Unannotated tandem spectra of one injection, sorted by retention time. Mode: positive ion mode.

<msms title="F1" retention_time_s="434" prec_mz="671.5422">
<mz_array>584.262 653.264 539.260 567.258 593.240 568.262 583.248 440.212 585.263 483.197 521.219 485.208 439.220 468.248 467.194 374.276 625.263 594.240 569.259 612.245 540.268 425.210</mz_array>
<intensity_array>100 62 56 54 47 41 39 38 38 37 36 34 32 32 32 31 31 30 28 28 28 27</intensity_array>
</msms>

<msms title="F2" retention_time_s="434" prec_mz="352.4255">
<mz_array>116.067 282.207 261.899 98.057 337.197 117.072 135.114 265.123 269.191 306.272 293.244 311.167 142.050 319.232 349.288 101.003 121.102 310.146 163.144 95.083 119.050 253.248</mz_array>
<intensity_array>100 32 25 22 19 17 17 17 17 17 17 17 15 15 15 15 14 14 14 14 14 14</intensity_array>
</msms>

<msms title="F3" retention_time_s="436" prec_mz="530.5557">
<mz_array>512.292 380.922 528.283 265.120 396.258 448.234 135.054 376.287 166.041 307.129 205.067 265.091 296.175 392.244 449.178 482.284 160.091 198.106 201.083 250.183 410.261 484.197</mz_array>
<intensity_array>100 82 73 70 70 69 68 68 64 64 63 62 62 60 60 58 56 56 56 56 55 55</intensity_array>
</msms>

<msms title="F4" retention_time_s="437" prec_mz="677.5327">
<mz_array>645.225 617.231 618.233 661.362 675.272 388.248 539.365 226.956 656.234 579.020 670.790 358.267 402.296 270.146 403.196 513.183 530.194 214.922 285.147 411.279 558.219 377.226</mz_array>
<intensity_array>100 93 74 59 59 45 43 42 42 41 41 41 41 39 39 39 39 38 38 37 37 37</intensity_array>
</msms>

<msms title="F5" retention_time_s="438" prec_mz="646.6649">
<mz_array>246.108 406.216 362.192 408.236 232.131 210.149 267.120 248.124 380.202 473.264 519.302 475.276 603.381 394.220 602.378 263.130 366.185 238.111 210.106 489.275 601.408 367.182</mz_array>
<intensity_array>100 63 45 40 33 25 24 23 23 23 22 20 16 15 14 14 14 12 12 12 12 11</intensity_array>
</msms>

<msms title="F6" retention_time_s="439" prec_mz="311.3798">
<mz_array>309.126 227.036 176.065 231.958 309.254 165.165 248.900 309.164 179.002 179.095 235.122 291.163 103.901 278.161 306.168 235.939 223.200 309.219 308.754</mz_array>
<intensity_array>100 67 66 63 63 62 62 59 55 50 49 49 45 45 45 44 43 43 38</intensity_array>
</msms>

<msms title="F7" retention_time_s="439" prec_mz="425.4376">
<mz_array>311.255 364.075 366.014 323.187 415.847 422.258 320.228 350.889 385.205 279.157 129.070 157.096 337.202 189.092 341.081 349.117 315.196 343.221 394.114 269.198 321.223 207.129</mz_array>
<intensity_array>100 41 40 40 39 39 38 37 36 36 35 35 35 34 33 33 32 32 32 31 31 30</intensity_array>
</msms>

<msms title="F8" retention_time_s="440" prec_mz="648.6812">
<mz_array>646.403 362.190 406.217 408.233 246.110 248.122 267.119 363.197 210.149 380.206 475.277 361.174 232.127 519.296 407.219 190.081 206.117 335.199 378.011 378.185 600.364 262.140</mz_array>
<intensity_array>100 14 10 10 8 7 6 6 6 6 5 5 4 4 4 4 3 3 3 3 3 3</intensity_array>
</msms>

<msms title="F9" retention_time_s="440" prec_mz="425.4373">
<mz_array>314.981 291.162 408.226 281.160 346.231 288.920 353.111 394.181 378.205 300.147 123.116 387.012 296.371 162.086 357.149 121.063 298.174 404.724 205.198 229.125 323.180 135.117</mz_array>
<intensity_array>100 98 87 84 84 80 80 79 77 74 72 70 69 67 66 64 64 64 62 62 62 61</intensity_array>
</msms>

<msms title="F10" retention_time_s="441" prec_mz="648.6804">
<mz_array>646.403 206.115 362.191 248.127 408.231 262.138 363.193 475.282 249.126 267.121 178.117 232.123 472.264 218.057 498.296 138.049 197.080 171.188 252.157 507.300 528.286 250.142</mz_array>
<intensity_array>100 64 52 51 48 33 33 31 28 28 27 27 22 21 21 20 20 20 20 20 20 20</intensity_array>
</msms>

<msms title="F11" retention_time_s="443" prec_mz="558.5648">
<mz_array>498.316 499.326 454.293 205.066 500.327 526.244 316.161 421.147 423.236 253.201 556.328 485.528 494.217 522.192 442.267 143.045 489.817 386.116 436.308 497.239 550.199 387.200</mz_array>
<intensity_array>100 73 52 43 39 36 32 32 31 30 30 30 29 29 28 27 27 27 26 26 26 26</intensity_array>
</msms>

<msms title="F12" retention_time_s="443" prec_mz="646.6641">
<mz_array>406.220 362.194 248.130 246.106 408.233 534.311 409.235 533.312 267.121 242.937 475.271 333.273 222.137 366.187 320.184 418.757 220.173 262.143 406.286 487.272 644.405 239.082</mz_array>
<intensity_array>100 57 41 37 29 25 22 21 21 20 20 19 19 18 18 18 17 17 17 17 17 16</intensity_array>
</msms>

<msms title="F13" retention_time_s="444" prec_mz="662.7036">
<mz_array>376.208 422.251 262.141 489.293 267.119 210.145 616.385 232.128 377.211 268.120 308.181 493.298 535.340 423.254 120.045 252.122 660.408 379.874 97.102 285.178 306.137 442.155</mz_array>
<intensity_array>100 55 43 28 26 21 19 17 17 14 14 13 12 11 10 10 10 9 9 9 9 9</intensity_array>
</msms>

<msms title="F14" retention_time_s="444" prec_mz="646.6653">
<mz_array>224.165 248.122 406.218 267.119 408.229 246.109 534.330 206.158 206.119 292.145 394.217 244.161 362.191 123.010 360.177 407.223 392.204 581.085 602.380 494.678 533.337 93.117</mz_array>
<intensity_array>100 83 81 74 71 63 63 55 51 50 50 49 49 48 48 48 45 41 41 41 41 40</intensity_array>
</msms>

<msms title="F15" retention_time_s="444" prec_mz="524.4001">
<mz_array>486.208 404.208 522.187 406.205 488.209 489.214 522.592 487.215 368.228 332.253 408.205 285.181 333.258 493.267 463.121 371.236 375.990 407.210 113.055 230.117 364.238 398.264</mz_array>
<intensity_array>100 81 56 54 49 48 40 39 39 34 24 21 17 15 13 13 12 12 11 11 11 11</intensity_array>
</msms>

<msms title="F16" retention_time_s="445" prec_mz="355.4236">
<mz_array>316.680 135.115 162.109 317.188 276.084 288.922 245.226 99.039 113.083 129.052 209.049 212.116 284.157 186.113 277.153 340.370 203.176 159.043 263.229 270.142 286.173 297.169</mz_array>
<intensity_array>100 59 51 49 47 46 44 43 43 42 42 42 42 40 40 39 38 36 36 36 36 36</intensity_array>
</msms>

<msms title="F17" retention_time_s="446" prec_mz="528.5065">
<mz_array>265.090 468.268 333.153 205.069 244.094 469.272 271.064 266.090 304.112 376.169 334.159 206.073 374.162 179.058 316.151 416.163 360.181 239.077 408.203 267.103 443.290 332.152</mz_array>
<intensity_array>100 56 55 38 29 25 24 21 21 18 18 14 14 12 12 12 12 12 12 11 11 10</intensity_array>
</msms>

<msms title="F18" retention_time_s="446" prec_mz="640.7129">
<mz_array>210.146 211.149 224.162 152.066 594.413 156.165 225.163 385.274 532.805 156.140 568.255 368.145 418.184 449.315 492.168 304.163 474.205 525.280 516.244 239.150 393.206 546.180</mz_array>
<intensity_array>100 16 12 8 8 8 7 7 7 6 6 6 6 6 6 6 6 6 5 5 5 5</intensity_array>
</msms>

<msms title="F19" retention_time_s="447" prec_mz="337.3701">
<mz_array>263.161 222.160 264.163 319.225 316.682 121.064 335.215 193.120 304.205 165.086 110.048 215.138 317.186 237.141 219.128 205.184 251.163 286.207 318.213 166.049 186.105 288.240</mz_array>
<intensity_array>100 32 27 20 17 12 11 11 9 8 8 8 7 7 7 7 7 7 7 6 6 6</intensity_array>
</msms>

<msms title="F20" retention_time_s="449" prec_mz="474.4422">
<mz_array>438.273 440.269 439.275 441.274 472.284 308.174 415.271 403.295 402.296 146.122 339.181 396.135 98.974 226.120 464.832 255.189 180.103 269.237 185.126 302.257 405.192 455.361</mz_array>
<intensity_array>100 50 40 9 8 8 7 6 6 6 6 5 5 5 5 5 5 5 5 5 5 5</intensity_array>
</msms>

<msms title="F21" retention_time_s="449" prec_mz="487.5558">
<mz_array>334.273 452.254 416.276 417.278 335.276 370.247 453.256 373.264 406.228 454.257 418.281 485.337 372.251 278.125 360.130 390.162 340.196 105.124 191.147 231.171 297.218 371.255</mz_array>
<intensity_array>100 53 26 16 12 12 9 8 8 7 7 6 6 6 6 5 5 5 5 5 5 5</intensity_array>
</msms>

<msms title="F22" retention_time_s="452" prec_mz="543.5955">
<mz_array>416.275 417.279 304.223 302.169 283.288 512.785 175.160 236.040 358.022 419.282 168.106 331.144 209.956 508.003 384.244 418.287 540.272 167.140 357.055 538.967 442.372 176.070</mz_array>
<intensity_array>100 31 13 7 5 5 4 4 4 4 3 3 3 3 3 3 3 3 3 3 3 3</intensity_array>
</msms>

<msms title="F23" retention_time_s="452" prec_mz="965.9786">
<mz_array>494.286 495.289 434.267 371.255 454.253 492.222 491.227 490.221 370.253 372.245 489.229 489.262 504.207 452.249 153.067 455.252 617.425 347.205 436.275 695.410 705.408 589.350</mz_array>
<intensity_array>100 36 35 25 16 14 13 13 12 12 9 8 8 8 7 7 7 6 6 6 6 5</intensity_array>
</msms>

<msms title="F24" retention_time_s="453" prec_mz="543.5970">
<mz_array>416.276 417.280 304.223 418.281 429.305 419.282 525.352 416.387</mz_array>
<intensity_array>100 28 7 6 4 3 3 2</intensity_array>
</msms>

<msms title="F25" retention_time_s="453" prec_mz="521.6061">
<mz_array>409.340 410.344 113.059 489.368 264.229 435.318 282.241 490.369 362.269 344.254 391.335 146.119 436.327 316.263 283.247 236.232 363.271 411.349 346.270 394.293 265.235 363.331</mz_array>
<intensity_array>100 43 38 30 30 27 18 16 14 10 9 9 9 9 8 7 7 6 6 5 5 5</intensity_array>
</msms>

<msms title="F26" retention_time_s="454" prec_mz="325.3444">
<mz_array>304.241 169.057 136.043 131.088 188.059 161.133 267.263 147.125 149.047 286.307 143.016 282.274 206.068 244.170 151.033 123.114 285.276 175.145 204.090 311.279</mz_array>
<intensity_array>100 77 76 70 68 65 59 57 56 56 52 52 51 49 48 47 47 46 46 46</intensity_array>
</msms>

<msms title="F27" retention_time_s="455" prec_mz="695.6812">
<mz_array>439.230 279.155 440.231 441.239 521.305 265.137 400.280 280.157 651.410 522.304 215.088 266.139 197.076 692.265 692.122 519.259 667.274 477.325 523.322</mz_array>
<intensity_array>100 36 32 15 14 10 7 6 5 5 5 3 3 3 3 2 2 2 2</intensity_array>
</msms>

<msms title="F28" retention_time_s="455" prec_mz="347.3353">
<mz_array>92.056 193.113 267.207 151.197 133.109 244.086 307.137 334.273 223.830 318.251</mz_array>
<intensity_array>100 88 86 85 83 75 75 68 66 59</intensity_array>
</msms>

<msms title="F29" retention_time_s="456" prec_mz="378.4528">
<mz_array>184.131 166.121 360.292 341.177 138.123 135.077 339.719 110.893 149.105 121.103 145.944 342.181 124.114 126.012 301.137 148.121 211.994 290.104 137.130 161.094 228.102 139.185</mz_array>
<intensity_array>100 52 29 23 22 21 14 13 12 12 12 12 12 11 11 11 11 11 11 11 11 10</intensity_array>
</msms>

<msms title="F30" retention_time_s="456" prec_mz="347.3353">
<mz_array>345.177 230.098 311.898 324.164 345.243 163.073 226.227 247.124 306.130 165.066 309.198 330.236 176.982 341.177</mz_array>
<intensity_array>100 90 90 88 88 86 86 86 84 82 76 76 71 71</intensity_array>
</msms>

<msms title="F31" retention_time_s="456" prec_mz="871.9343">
<mz_array>400.281 401.284 494.286 495.290 434.266 402.287</mz_array>
<intensity_array>100 26 18 10 4 3</intensity_array>
</msms>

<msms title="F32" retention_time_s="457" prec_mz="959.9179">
<mz_array>494.287 495.290 434.266 452.252 488.228 490.228 370.249 435.267 453.253 454.253 491.228 489.232 372.245</mz_array>
<intensity_array>100 15 13 10 9 6 5 4 3 3 3 2 2</intensity_array>
</msms>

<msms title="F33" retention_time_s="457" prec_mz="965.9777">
<mz_array>494.287 495.290 434.265 496.289 435.268 412.283</mz_array>
<intensity_array>100 35 21 8 6 2</intensity_array>
</msms>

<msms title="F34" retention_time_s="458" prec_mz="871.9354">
<mz_array>400.280 401.287 494.289 398.267 495.289 317.172 402.280 434.264 543.379 452.245 494.557 197.068 730.783 608.811 331.224 271.013 239.233 823.345 298.182 595.419 349.285 399.267</mz_array>
<intensity_array>100 29 27 16 11 9 8 8 7 7 6 6 6 6 6 5 5 5 5 5 5 5</intensity_array>
</msms>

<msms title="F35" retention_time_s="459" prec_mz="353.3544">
<mz_array>351.280 351.248 105.069 165.086 214.059 249.130 113.077 220.928 315.136 285.174 332.696 317.177 122.094 91.060 249.051 260.099 287.143 237.225 335.205 161.039 265.145 141.079</mz_array>
<intensity_array>100 73 71 65 65 65 59 58 57 56 56 54 53 52 51 51 51 49 49 48 48 47</intensity_array>
</msms>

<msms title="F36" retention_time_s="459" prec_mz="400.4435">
<mz_array>398.264 323.195 279.963 284.274 171.032 215.123 317.177 184.037 274.045 261.111 378.034 106.913 363.096 378.115 220.931 315.125 339.092 122.054 313.143 243.825 249.960 265.141</mz_array>
<intensity_array>100 13 10 10 9 9 8 8 8 8 8 7 7 7 7 7 7 6 6 6 6 6</intensity_array>
</msms>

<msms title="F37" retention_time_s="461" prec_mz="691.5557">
<mz_array>617.240 655.266 689.300 595.268 600.237 663.262 539.189 577.226 559.221 341.170 645.230 399.278 535.333 658.275 562.339 384.238 434.170 125.060 471.168 206.148 265.155 430.724</mz_array>
<intensity_array>100 76 68 49 43 42 42 40 39 36 36 35 33 33 32 31 31 31 31 30 30 29</intensity_array>
</msms>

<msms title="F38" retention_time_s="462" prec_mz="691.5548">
<mz_array>617.240 661.260 645.229 619.252 688.253 673.255 602.240 466.141 616.225 689.273 557.204 572.209 630.201 585.198 617.300 674.260 440.228 518.232 658.287 618.246 626.260 646.236</mz_array>
<intensity_array>100 46 45 38 34 26 23 21 20 20 19 19 19 19 19 19 18 18 18 18 18 17</intensity_array>
</msms>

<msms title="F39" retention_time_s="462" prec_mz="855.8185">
<mz_array>439.229 440.231 681.380 265.137 682.383 441.235 811.481 841.612 581.100 183.074 694.370 853.832 770.020 796.555 824.597 508.318 174.114 369.158 357.157 428.270</mz_array>
<intensity_array>100 15 12 6 5 4 4 4 3 3 3 3 3 3 3 3 3 3 2 2</intensity_array>
</msms>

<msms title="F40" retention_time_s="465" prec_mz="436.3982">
<mz_array>373.287 301.293 112.046 134.085 300.244 167.002 212.149 344.873 323.194 335.223 214.094 257.229 434.311 105.067 340.666 125.129 332.678 301.249 135.080 249.073 279.201 283.198</mz_array>
<intensity_array>100 94 84 81 79 78 78 76 75 73 72 72 72 70 70 69 69 67 66 66 64 64</intensity_array>
</msms>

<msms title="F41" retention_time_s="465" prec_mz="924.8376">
<mz_array>855.473 856.477 857.476 922.005 439.230 858.479 440.234 923.017</mz_array>
<intensity_array>100 65 18 13 6 4 3 2</intensity_array>
</msms>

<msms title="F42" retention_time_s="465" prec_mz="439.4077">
<mz_array>437.228 215.089 436.217 436.711 179.071 168.014 172.119 135.117 185.123 285.100 163.116 379.230 187.925 106.081 180.074 139.148 146.972 157.101 173.136 111.048 137.132 362.130</mz_array>
<intensity_array>100 62 61 54 49 40 39 38 38 38 37 37 36 34 33 32 32 32 32 31 31 31</intensity_array>
</msms>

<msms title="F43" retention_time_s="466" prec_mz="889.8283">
<mz_array>855.472 856.475 857.476 855.970 856.979 871.427 473.200 858.492 856.105 856.381 886.946 887.908 640.321 840.079 456.312 886.457 307.357 286.988 179.066 455.189 887.466 251.056</mz_array>
<intensity_array>100 62 23 12 6 6 5 5 5 4 4 4 4 4 3 3 3 3 3 3 3 3</intensity_array>
</msms>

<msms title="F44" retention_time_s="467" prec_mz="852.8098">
<mz_array>439.228 143.068 659.401 440.231 436.223 681.389 485.312 473.214 642.377 615.250 315.237 558.376 467.299 291.159 101.057 445.269 781.096 144.071 339.074 504.753 660.405 809.677</mz_array>
<intensity_array>100 60 38 32 19 19 18 16 16 15 14 14 14 13 12 12 12 12 12 12 12 12</intensity_array>
</msms>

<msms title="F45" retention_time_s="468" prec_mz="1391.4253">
<mz_array>558.374 559.378 855.469 856.478 560.381 857.491 558.499 1323.303 481.997 561.380 414.716 474.920 705.964 694.270 736.415</mz_array>
<intensity_array>100 46 26 12 10 4 3 3 3 3 3 2 2 2 2</intensity_array>
</msms>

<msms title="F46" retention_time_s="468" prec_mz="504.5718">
<mz_array>442.184 502.206 444.181 406.207 470.177 368.234 370.230 405.210 443.186 407.210 434.201 472.170 404.211 162.112 371.235 396.228 408.204 369.238 432.206 445.178 398.226 436.198</mz_array>
<intensity_array>100 61 58 56 46 42 32 29 21 20 20 20 16 16 15 15 15 14 14 13 11 11</intensity_array>
</msms>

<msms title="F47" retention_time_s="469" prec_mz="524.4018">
<mz_array>486.213 488.211 404.211 406.206 368.233 522.190 487.215 489.214 370.231 405.213 369.237 490.209 407.209 450.236 408.203 452.235 371.233 440.187 522.597 442.181</mz_array>
<intensity_array>100 62 41 35 33 33 28 17 15 13 10 9 7 6 6 3 3 2 2 2</intensity_array>
</msms>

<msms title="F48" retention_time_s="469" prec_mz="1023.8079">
<mz_array>524.187 522.190 486.212 488.210 404.210 525.191 526.184 523.193 450.236 406.207 487.217 405.213 489.212 490.209 527.183 368.232 407.211 408.205 440.185 452.232 451.239 453.236</mz_array>
<intensity_array>100 90 68 53 35 24 23 23 22 22 21 10 9 9 9 7 6 5 5 5 5 3</intensity_array>
</msms>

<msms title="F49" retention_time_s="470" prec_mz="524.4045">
<mz_array>486.215 488.211 522.190 404.210 406.207 368.234 487.217 489.214 405.214 369.238 370.230 490.210 407.213 450.236 408.205 522.597 440.189 452.232 371.233 332.256 442.184</mz_array>
<intensity_array>100 69 40 38 31 31 28 15 13 11 11 10 9 6 6 5 4 3 3 3 3</intensity_array>
</msms>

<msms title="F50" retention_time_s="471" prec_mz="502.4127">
<mz_array>404.210 440.189 442.185 368.232 406.206 432.205 500.207 470.178 434.202 405.212 441.190 396.228 468.184 444.182 370.231 443.186 162.110 408.202 369.240 407.213 472.178 464.239</mz_array>
<intensity_array>100 84 78 72 51 44 43 39 34 33 30 27 27 26 24 22 20 20 17 17 14 14</intensity_array>
</msms>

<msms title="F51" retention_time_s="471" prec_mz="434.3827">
<mz_array>344.241 345.243 398.230 362.249 382.210 416.200 346.236 106.072 182.898 394.285 420.193 149.099 353.250 380.211 432.300 162.019 344.299 326.833 299.366 166.066 174.128 337.272</mz_array>
<intensity_array>100 66 35 17 14 14 12 12 11 11 11 11 11 11 10 10 10 10 9 9 9 9</intensity_array>
</msms>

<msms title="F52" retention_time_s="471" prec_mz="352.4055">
<mz_array>326.265 302.155 147.114 108.053 170.924 301.885 304.251 223.053 251.180 286.902 310.941 317.235 191.178 267.163 149.094</mz_array>
<intensity_array>100 80 79 77 74 74 74 72 72 70 69 69 66 61 57</intensity_array>
</msms>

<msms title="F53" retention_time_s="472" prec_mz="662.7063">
<mz_array>660.417 376.203 260.125 420.235 224.162 262.143 220.134 263.138 549.346 337.212 383.289 422.245 377.229 616.394 421.238 660.325 329.219 136.038 571.372 538.798 336.202 216.133</mz_array>
<intensity_array>100 29 26 25 22 22 16 14 14 13 13 12 11 11 10 10 9 9 9 9 9 8</intensity_array>
</msms>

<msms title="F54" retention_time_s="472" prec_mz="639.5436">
<mz_array>579.259 580.262 636.290 210.149 592.391 637.292 535.246 479.201 581.277 549.245 566.242 551.205 594.406 421.198 453.174 385.278 586.250 152.069 210.117 223.829 478.221 491.243</mz_array>
<intensity_array>100 77 47 46 44 44 43 41 38 35 34 32 31 30 29 27 27 26 26 26 26 26</intensity_array>
</msms>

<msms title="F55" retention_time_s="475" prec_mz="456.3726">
<mz_array>420.207 422.204 421.212 454.293 453.328 387.217 436.221 393.685 438.728 296.920 447.789 419.953 282.035 322.938 430.873 182.097 239.164 253.199 295.191 422.104 423.319 390.190</mz_array>
<intensity_array>100 28 21 9 7 7 7 6 6 6 6 6 5 5 5 5 5 5 5 5 5 5</intensity_array>
</msms>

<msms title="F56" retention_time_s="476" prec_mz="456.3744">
<mz_array>420.206 422.205 421.212 439.352 454.291 205.196 363.195 380.224 259.215 256.235 355.276 422.840 88.979 232.029 419.960 424.199 437.207 281.731 182.059 397.142 192.932 436.217</mz_array>
<intensity_array>100 26 25 6 5 5 5 5 4 4 4 4 4 4 4 4 4 4 4 4 4 4</intensity_array>
</msms>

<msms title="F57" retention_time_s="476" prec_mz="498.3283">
<mz_array>462.146 424.173 460.150 406.160 426.168 408.158 463.148 464.146 495.571 342.224 232.995 495.285 425.176 409.164 428.163 368.230 291.163 461.153 407.158 427.171 178.171 496.290</mz_array>
<intensity_array>100 98 84 56 49 45 39 31 23 21 20 19 18 16 15 15 14 14 14 14 12 12</intensity_array>
</msms>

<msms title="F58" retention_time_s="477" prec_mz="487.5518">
<mz_array>452.254 370.248 485.330 347.226 454.264 372.259 332.203 334.272 453.254 348.231 416.274 371.251 455.273 391.350 418.078 197.075 335.282 134.095 316.190 485.279 151.972 373.241</mz_array>
<intensity_array>100 97 53 52 50 34 31 24 23 23 22 22 17 16 16 16 16 16 16 15 14 14</intensity_array>
</msms>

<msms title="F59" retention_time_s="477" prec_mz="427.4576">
<mz_array>126.896 343.221 124.897 237.027 223.144 289.157 311.298 255.073 424.777 315.186 351.252 297.094 385.132 317.153 380.208 409.328 107.091 222.141 368.363 425.279</mz_array>
<intensity_array>100 56 55 55 53 53 53 52 50 48 48 47 47 43 42 42 41 41 41 31</intensity_array>
</msms>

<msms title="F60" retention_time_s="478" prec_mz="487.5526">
<mz_array>370.250 454.264 372.259 452.254 347.227 334.271 485.333 453.258 473.439 335.272 371.245 416.269 354.035 345.215 474.741 369.119 484.573 481.145 160.956 149.123 238.219 201.055</mz_array>
<intensity_array>100 69 66 64 31 28 22 22 14 13 13 11 10 10 10 9 9 9 9 9 9 8</intensity_array>
</msms>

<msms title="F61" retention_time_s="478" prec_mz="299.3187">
<mz_array>238.222 237.218 220.212 150.138 240.979 256.239 168.141 182.166 186.154 113.063 171.173 93.069 123.113 241.118 139.118 185.157 297.301 215.080 251.201 219.139 137.131 186.978</mz_array>
<intensity_array>100 50 49 45 33 33 31 30 27 25 25 25 25 25 24 24 23 23 23 23 21 21</intensity_array>
</msms>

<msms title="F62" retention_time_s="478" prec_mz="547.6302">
<mz_array>311.188 293.177 329.197 312.190 294.179 544.353 330.201 297.171 313.194 545.365 315.187 295.189 530.228 299.195 144.102 306.680 412.251 312.231 231.238 300.033 536.710 376.360</mz_array>
<intensity_array>100 97 26 24 18 6 6 6 6 5 5 4 4 3 3 3 3 3 3 3 3 3</intensity_array>
</msms>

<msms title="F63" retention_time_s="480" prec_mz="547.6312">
<mz_array>293.177 311.188 329.199 312.192 294.180 330.201 334.203 545.372 315.181 544.378 347.205 223.108 311.129 73.904 95.084 180.040 200.086 211.098 324.738 212.128 297.174 127.072</mz_array>
<intensity_array>100 98 29 27 17 9 5 5 5 3 2 2 2 2 2 2 2 2 2 2 2 2</intensity_array>
</msms>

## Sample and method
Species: Cyanobacteria
MS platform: maXis
Preparation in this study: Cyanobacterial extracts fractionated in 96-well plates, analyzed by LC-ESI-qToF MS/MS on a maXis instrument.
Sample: method: LC-ESI-qToF MS/MS, maXis
Dataset: Cyanobacteria
